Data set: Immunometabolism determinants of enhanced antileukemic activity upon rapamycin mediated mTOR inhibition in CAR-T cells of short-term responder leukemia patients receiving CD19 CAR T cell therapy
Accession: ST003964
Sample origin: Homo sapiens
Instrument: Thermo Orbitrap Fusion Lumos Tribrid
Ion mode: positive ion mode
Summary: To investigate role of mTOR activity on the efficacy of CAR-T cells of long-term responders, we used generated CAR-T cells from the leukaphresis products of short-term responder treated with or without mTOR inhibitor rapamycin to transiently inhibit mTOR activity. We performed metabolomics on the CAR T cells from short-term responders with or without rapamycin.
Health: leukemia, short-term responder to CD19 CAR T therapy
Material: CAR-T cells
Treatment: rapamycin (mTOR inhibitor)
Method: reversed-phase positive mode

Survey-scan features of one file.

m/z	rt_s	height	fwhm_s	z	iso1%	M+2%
414.9715	71	4.0e5	2	-	-	-
408.0339	71	3.8e5	2	-	-	-
184.9696	71	3.6e5	2	-	-	-
180.0867	71	3.1e5	3	-	-	-
403.0284	71	3.0e5	2	-	-	-
324.0592	71	2.8e5	3	-	-	-
172.9521	71	2.7e5	2	-	-	-
382.8654	72	1.9e6	3	-	-	-
164.9300	72	1.3e6	3	-	-	-
445.8262	72	1.0e6	5	1	33	-
278.8808	72	1.0e6	2	-	-	-
158.9220	72	8.6e5	3	-	-	-
283.0189	72	7.7e5	4	-	-	-
458.8606	72	6.8e5	4	-	-	-
447.0674	72	6.0e5	3	-	-	-
398.8396	72	5.8e5	3	-	-	-
225.0160	72	5.8e5	3	-	-	-
291.1188	72	4.9e5	3	-	-	-
520.0090	72	4.5e5	2	-	-	-
145.0496	72	4.4e5	5	-	-	-
387.9778	72	4.2e5	2	-	-	-
332.8849	72	3.9e5	3	-	-	-
502.8241	72	3.8e5	2	-	-	-
600.8010	72	3.7e5	2	-	-	-
256.8991	72	3.6e5	2	-	-	-
370.8392	72	3.6e5	11	-	-	-
489.7901	72	3.5e5	17	-	-	-
356.8651	72	3.4e5	3	-	-	-
468.8156	72	3.3e5	2	-	-	-
295.8782	72	2.9e5	5	-	-	-
267.8830	72	2.8e5	3	-	-	-
244.8964	72	2.8e5	2	-	-	-
338.9017	72	1.3e6	4	-	-	-
218.9431	72	9.6e5	4	-	-	-
467.8079	72	6.4e5	6	-	-	-
480.8423	72	4.6e5	3	-	-	-
430.8614	72	4.2e5	4	-	-	-
127.0389	72	4.0e5	8	-	-	-
414.8971	72	3.7e5	4	-	-	-
752.7899	72	3.0e5	2	-	-	-
137.1324	73	5.9e5	8	-	-	-
100.9883	73	5.7e5	3	-	-	-
195.0029	73	4.8e5	10	-	-	-
534.8552	73	3.7e5	4	-	-	-
173.0210	74	7.5e5	9	-	-	-
144.9822	74	3.5e5	5	-	-	-
292.1029	75	1.2e6	6	1	14	-
146.1176	75	1.5e6	4	1	8	-
347.0941	75	6.0e5	5	1	13	9
294.1186	75	3.0e5	5	1	15	-
427.0951	76	9.7e5	5	1	17	-
141.9586	78	9.1e5	4	-	-	-
131.9297	78	8.9e5	6	-	-	-
137.1324	78	5.7e5	6	-	-	-
123.0804	78	5.0e5	8	-	-	-
324.0592	80	1.5e6	6	1	10	-
137.1325	80	6.4e5	4	-	-	-
346.0410	80	5.4e5	6	1	10	-
252.1442	80	3.4e5	16	-	-	-
122.0964	80	2.9e5	35	-	-	-
134.1175	81	5.1e5	4	-	-	-
113.9636	81	3.5e5	6	-	-	-
158.9613	82	1.5e6	6	-	-	-
120.9661	83	5.9e5	7	-	-	-
128.0192	83	3.0e5	5	-	-	-
113.9637	84	1.9e6	4	-	-	-
118.9426	84	1.7e6	3	-	-	-
131.9298	84	9.0e5	5	-	-	-
172.9564	84	5.9e5	9	-	-	-
229.9069	84	5.9e5	5	-	-	-
291.9071	84	4.8e5	8	-	-	-
149.9404	84	4.1e5	13	-	-	-
206.8907	84	3.3e5	9	-	-	-
108.9138	84	3.3e5	11	-	-	-
250.8804	84	3.0e5	6	-	-	-
133.9268	84	2.7e5	13	-	-	-
128.0192	85	5.4e5	3	-	-	-
154.9417	85	3.2e5	12	-	-	-
184.9697	85	2.9e5	15	-	-	-
238.9278	86	7.2e5	10	-	-	-
125.9862	86	5.9e5	5	-	-	-
172.9523	86	3.5e5	10	-	-	-
215.9117	86	5.5e5	10	-	-	-
102.9702	86	3.7e5	5	-	-	-
210.9327	86	2.8e5	10	-	-	-
159.9691	88	1.9e6	2	-	-	-
193.9300	88	1.8e6	7	-	-	-
152.0567	88	1.4e6	4	1	6	-
184.9856	88	1.1e6	7	-	-	-
136.9532	88	8.7e5	2	-	-	-
139.9633	88	6.9e5	2	1	11	-
200.9722	88	6.1e5	21	-	-	-
164.9481	88	5.9e5	2	-	-	-
146.9375	88	5.6e5	6	-	-	-
186.9811	88	4.9e5	6	-	-	-
198.9089	88	4.7e5	6	-	-	-
216.9196	88	3.9e5	4	-	-	-
211.9406	88	3.7e5	6	-	-	-
239.9356	88	3.3e5	6	-	-	-
161.9695	88	3.3e5	6	-	-	-
172.9772	88	3.1e5	9	-	-	-
140.9617	88	2.9e5	3	-	-	-
268.8910	88	2.7e5	9	-	-	-
278.1234	89	1.2e6	6	1	10	-
125.9864	89	8.8e5	6	-	-	-
102.9702	89	4.7e5	2	-	-	-
110.0087	89	4.5e5	13	-	-	-
154.0443	89	2.9e5	6	-	-	-
116.9662	89	1.4e6	9	-	-	-
152.0473	89	6.9e5	18	-	-	-
128.0192	89	6.8e5	6	1	14	18
196.9325	89	5.8e5	11	-	-	-
107.9504	89	4.1e5	13	-	-	-
260.1129	89	4.1e5	6	-	-	-
146.0924	90	4.7e5	4	-	-	-
358.0674	90	3.5e5	37	-	-	-
277.1030	91	4.3e5	4	-	-	-
102.9702	91	4.2e5	7	-	-	-
210.0889	93	2.8e5	5	-	-	-
251.2658	94	6.4e5	4	-	-	-
403.1622	94	3.5e5	3	-	-	-
278.0328	94	3.1e5	5	-	-	-
139.0502	94	8.7e5	5	-	-	-
170.1004	94	5.7e5	5	-	-	-
414.3421	94	5.5e5	3	1	35	-
429.3065	94	5.4e5	3	-	-	-
175.1190	94	4.6e5	25	-	-	-
226.0612	94	3.6e5	6	-	-	-
305.1851	94	3.6e5	3	-	-	-
139.0754	94	3.4e5	190	-	-	-
387.1895	94	3.1e5	3	-	-	-
273.2477	94	3.0e5	4	-	-	-
438.3226	94	2.9e5	3	-	-	-
271.0591	94	2.8e5	5	-	-	-
430.3132	94	2.7e5	3	-	-	-
127.1333	95	1.3e6	5	-	-	-
118.9426	95	9.0e5	2	-	-	-
560.0789	95	7.1e5	6	-	-	-
213.9227	95	2.7e5	17	-	-	-
162.0761	97	6.4e5	5	-	-	-
450.1724	97	5.5e5	3	-	-	-
113.9636	97	1.4e6	6	-	-	-
116.9661	97	1.4e6	8	-	-	-
347.0254	97	9.7e5	5	-	-	-
126.1313	97	9.0e5	2	-	-	-
392.0343	97	3.8e5	5	-	-	-
1042.1944	98	3.3e5	3	1	40	-
695.1328	98	1.9e6	4	1	34	-
374.5256	98	6.9e5	4	2	40	-
428.0082	98	5.6e5	4	-	-	-
189.0734	98	3.9e5	4	-	-	-
499.9660	98	3.8e5	6	-	-	-
672.1061	98	3.8e5	4	-	-	-
436.9585	98	2.9e5	4	-	-	-
135.9453	99	1.9e6	20	-	-	-
446.9872	99	9.2e5	4	1	24	-
717.1145	99	6.1e5	4	1	37	-
223.0310	99	5.4e5	4	2	16	-
222.0119	99	4.7e5	5	-	-	-
144.9611	99	4.2e5	16	-	-	-
498.9587	99	4.1e5	4	-	-	-
401.9894	99	3.7e5	5	-	-	-
236.9390	99	3.5e5	20	-	-	-
367.0437	99	3.2e5	3	-	-	-
214.0255	99	3.1e5	4	-	-	-
211.5228	99	2.9e5	4	-	-	-
214.5077	99	2.8e5	5	-	-	-
163.9403	100	1.5e6	19	-	-	-
102.9702	100	4.5e5	4	-	-	-
107.9504	100	3.9e5	8	-	-	-
153.9559	100	3.1e5	8	-	-	-
374.0987	100	1.6e6	40	-	-	-
245.2296	100	1.2e6	35	-	-	-
123.0548	100	7.9e5	2	-	-	-
137.1325	100	6.3e5	37	-	-	-
227.2191	100	3.8e5	37	-	-	-
174.1489	100	3.7e5	5	-	-	-
225.0607	100	3.7e5	37	-	-	-
118.9426	101	1.5e6	4	-	-	-
128.9507	101	8.0e5	18	-	-	-
224.0634	101	5.1e5	36	-	-	-
144.9611	101	4.1e5	4	-	-	-
368.1556	101	3.1e5	5	-	-	-
310.1713	101	1.9e6	5	1	12	-
287.1833	101	1.6e6	4	-	-	-
269.1726	101	1.1e6	5	-	-	-
242.1839	101	9.1e5	4	1	12	-
125.9863	101	8.8e5	8	-	-	-
330.0730	101	8.6e5	5	1	13	-
280.1391	101	7.0e5	5	-	-	-
262.1286	101	5.4e5	5	-	-	-
141.0910	101	4.0e5	47	-	-	-
152.0705	101	3.5e5	3	-	-	-
169.0354	101	2.8e5	4	-	-	-
101.0031	101	2.8e5	4	-	-	-
102.1277	102	1.9e6	3	1	7	-
198.0373	102	1.6e6	5	1	9	-
170.0812	102	1.4e6	4	1	10	-
133.0318	102	1.3e6	3	-	-	-
134.0447	102	1.1e6	3	-	-	-
170.9767	102	4.2e5	5	-	-	-
158.1176	102	3.3e5	4	-	-	-
174.9915	102	2.9e5	3	-	-	-
159.0277	102	1.4e6	4	-	-	-
158.0448	102	9.8e5	5	-	-	-
138.0428	102	4.0e5	5	-	-	-
156.9660	102	4.0e5	23	-	-	-
295.0663	102	3.1e5	3	-	-	-
274.9723	102	2.8e5	4	-	-	-
113.9636	103	1.9e6	9	-	-	-
128.9507	103	1.1e6	5	-	-	-
128.0191	103	6.2e5	16	-	-	-
110.0087	103	5.1e5	18	-	-	-
386.0470	103	3.8e5	5	-	-	-
176.9720	103	3.6e5	11	-	-	-
130.9663	104	6.3e5	12	-	-	-
269.2485	104	4.8e5	210	-	-	-
132.0364	104	2.9e5	2	-	-	-
340.0023	104	4.2e5	3	-	-	-
131.0305	105	1.0e6	2	-	-	-
345.9587	105	2.7e5	11	-	-	-
116.9661	105	6.8e5	3	-	-	-
303.9581	105	4.8e5	11	-	-	-
139.0502	105	3.5e5	5	-	-	-
114.0264	105	3.4e5	2	-	-	-
121.0396	105	3.2e5	5	-	-	-
296.9841	106	3.3e5	7	-	-	-
151.0539	107	1.9e6	3	-	-	-
223.9915	107	4.7e5	9	-	-	-
348.9553	107	3.2e5	11	-	-	-
182.1627	107	2.7e5	5	-	-	-
242.1173	107	5.0e5	6	-	-	-
265.0343	107	5.0e5	9	1	22	18
295.0365	107	4.5e5	6	-	-	-
281.0118	107	4.1e5	11	-	-	-
535.0048	107	4.1e5	6	-	-	-
314.0590	108	1.9e6	5	2	19	-
160.0320	108	1.7e6	7	1	5	-
118.0862	108	1.5e6	6	-	-	-
130.0245	108	1.4e6	5	-	-	-
218.0352	108	1.3e6	6	-	-	-
140.0089	108	1.3e6	6	1	9	15
235.0154	108	1.2e6	6	1	8	-
431.0583	108	1.0e6	6	1	12	-
133.0433	108	1.0e6	6	-	-	-
417.0697	108	9.8e5	5	1	17	-
113.0202	108	8.9e5	6	-	-	-
241.0234	108	8.1e5	12	1	11	-
449.0317	108	7.2e5	6	1	17	32
142.0214	108	6.6e5	6	-	-	-
147.5254	108	6.6e5	8	-	-	-
123.0804	108	6.1e5	36	-	-	-
150.0477	108	5.9e5	6	-	-	-
112.0139	108	5.7e5	5	-	-	-
129.0182	108	5.3e5	5	-	-	-
114.0264	108	5.3e5	3	-	-	-
543.9998	108	4.8e5	6	-	-	-
159.0334	108	4.2e5	8	-	-	-
208.0441	108	3.9e5	6	2	23	-
295.0080	108	3.7e5	8	-	-	-
437.0753	108	3.7e5	7	-	-	-
187.0019	108	2.8e5	9	-	-	-
138.0914	108	2.8e5	217	-	-	-
313.9871	108	2.8e5	11	-	-	-
293.9812	108	2.8e5	9	-	-	-
415.0804	108	8.2e5	5	1	29	-
444.0276	108	6.6e5	5	-	-	-
213.0797	108	6.5e5	6	-	-	-
627.1101	108	5.9e5	5	1	23	-
205.9809	108	5.6e5	10	-	-	-
194.1176	108	5.5e5	24	-	-	-
215.0162	108	5.5e5	6	-	-	-
424.0152	108	5.4e5	6	1	23	-
545.0069	108	4.4e5	7	-	-	-
276.9971	108	3.3e5	9	-	-	-
459.0099	108	3.3e5	8	1	22	-
393.0382	108	3.1e5	6	-	-	-
210.0609	108	2.8e5	7	-	-	-
116.9661	109	6.7e5	3	-	-	-
445.0165	109	4.8e5	6	-	-	-
529.0350	109	4.1e5	8	-	-	-
309.9924	109	3.1e5	9	-	-	-
304.9923	109	3.3e5	7	-	-	-
122.0964	111	3.6e5	46	-	-	-
140.9820	111	3.3e5	5	-	-	-
153.0407	111	3.0e5	5	-	-	-
116.9662	112	7.8e5	9	-	-	-
128.0192	112	5.0e5	10	-	-	-
190.9931	112	3.3e5	24	-	-	-
126.1365	114	1.7e6	15	-	-	-
290.1350	115	3.8e5	6	-	-	-
144.9822	115	3.5e5	22	-	-	-
235.0004	115	2.8e5	8	-	-	-
130.9664	116	5.4e5	4	-	-	-
125.9862	117	8.1e5	7	-	-	-
136.0756	118	3.0e5	2	-	-	-
208.1544	119	1.0e6	6	1	11	-
130.9663	119	6.7e5	3	-	-	-
229.9748	120	7.6e5	5	-	-	-
152.0319	120	7.4e5	5	-	-	-
123.0804	120	5.9e5	40	-	-	-
259.0925	120	3.7e5	4	-	-	-
246.9775	120	3.6e5	5	-	-	-
274.9723	120	3.5e5	5	-	-	-
335.0237	120	3.4e5	5	-	-	-
227.9983	120	3.3e5	6	-	-	-
271.0013	120	3.3e5	5	-	-	-
154.9902	120	2.7e5	85	-	-	-
128.9508	120	9.6e5	6	-	-	-
141.0910	120	3.2e5	50	-	-	-
123.0440	121	4.9e5	3	-	-	-
137.0791	121	3.6e5	7	-	-	-
119.0491	121	3.5e5	5	-	-	-
136.0757	122	1.7e6	5	-	-	-
165.0546	122	1.7e6	5	1	20	-
147.0441	122	3.8e5	5	1	17	-
125.9862	123	7.8e5	5	-	-	-
128.0192	123	6.1e5	10	-	-	-
137.9869	123	6.1e5	46	-	-	-
608.0888	123	3.0e5	22	-	-	-
138.9860	124	5.2e5	50	-	-	-
140.9821	124	3.7e5	7	1	11	-
405.0097	124	3.2e5	23	-	-	-
116.9662	124	9.7e5	13	-	-	-
130.9664	124	6.6e5	7	-	-	-
151.0353	124	4.7e5	29	-	-	-
236.9388	125	5.4e5	16	-	-	-
613.1589	126	7.4e5	7	1	27	12
308.0819	127	5.3e5	8	-	-	-
128.9507	128	1.1e6	7	-	-	-
125.9862	128	7.8e5	8	-	-	-
130.9664	128	6.8e5	4	-	-	-
128.9507	129	9.7e5	8	-	-	-
218.0049	132	1.6e6	7	1	5	-
328.0327	132	6.0e5	7	-	-	-
274.9552	132	4.5e5	8	-	-	-
202.9967	132	1.2e6	8	-	-	-
395.9989	132	6.1e5	7	1	13	-
381.0344	132	5.9e5	7	1	11	-
221.9761	132	5.5e5	9	-	-	-
145.0409	132	3.6e5	7	-	-	-
179.0166	132	3.6e5	10	-	-	-
306.0422	132	3.5e5	6	-	-	-
267.0801	133	1.5e6	6	1	17	13
202.0325	133	9.5e5	10	-	-	-
167.0229	133	7.1e5	6	-	-	-
263.0025	133	6.8e5	10	-	-	-
389.1317	133	6.3e5	5	1	23	-
235.0077	133	5.0e5	7	-	-	-
285.0907	133	3.7e5	6	-	-	-
340.0563	133	3.6e5	5	-	-	-
259.0080	133	3.3e5	7	-	-	-
287.0795	133	2.9e5	5	-	-	-
418.0786	133	2.8e5	5	-	-	-
349.0848	133	2.7e5	4	-	-	-
405.1092	134	1.8e6	5	1	15	4
239.9866	134	8.8e5	9	-	-	-
191.0339	134	5.6e5	9	-	-	-
344.0275	134	5.6e5	5	1	16	-
289.0751	134	5.6e5	6	-	-	-
334.0432	134	4.9e5	6	-	-	-
429.0894	134	4.9e5	4	1	16	-
298.0225	134	4.5e5	6	-	-	-
339.0486	134	3.5e5	5	-	-	-
105.0484	134	1.4e6	5	1	4	-
104.0421	134	1.1e6	5	-	-	-
211.9915	134	5.8e5	7	-	-	-
305.0423	134	4.4e5	7	-	-	-
122.0331	134	3.9e5	8	-	-	-
103.0359	134	3.7e5	6	-	-	-
419.0675	134	2.8e5	4	-	-	-
130.9664	135	6.0e5	4	-	-	-
244.0233	135	3.5e5	9	-	-	-
181.0261	136	1.5e6	5	1	14	-
226.0840	136	1.4e6	5	1	6	-
322.0769	136	3.5e5	7	-	-	-
198.0526	136	2.8e5	5	-	-	-
343.1470	137	1.8e6	6	1	13	5
128.9507	137	9.6e5	2	-	-	-
132.1018	138	5.2e5	2	-	-	-
130.9664	139	6.0e5	3	-	-	-
128.0192	139	5.3e5	5	-	-	-
140.9820	139	4.1e5	5	-	-	-
128.9507	140	1.1e6	5	-	-	-
198.0873	140	4.2e5	5	-	-	-
135.9453	142	5.2e5	15	-	-	-
128.0193	143	5.8e5	14	-	-	-
130.9664	144	7.1e5	17	-	-	-
137.1325	144	4.9e5	17	-	-	-
125.9862	145	9.4e5	12	-	-	-
176.9720	145	4.4e5	172	-	-	-
110.0087	145	4.3e5	23	-	-	-
137.1325	148	4.9e5	4	-	-	-
125.9862	152	8.6e5	4	-	-	-
151.0353	152	4.4e5	90	1	15	-
122.0964	152	3.2e5	48	-	-	-
130.0079	153	2.9e5	70	-	-	-
137.9869	153	5.8e5	6	-	-	-
137.1325	154	5.2e5	9	-	-	-
136.0618	155	8.5e5	7	-	-	-
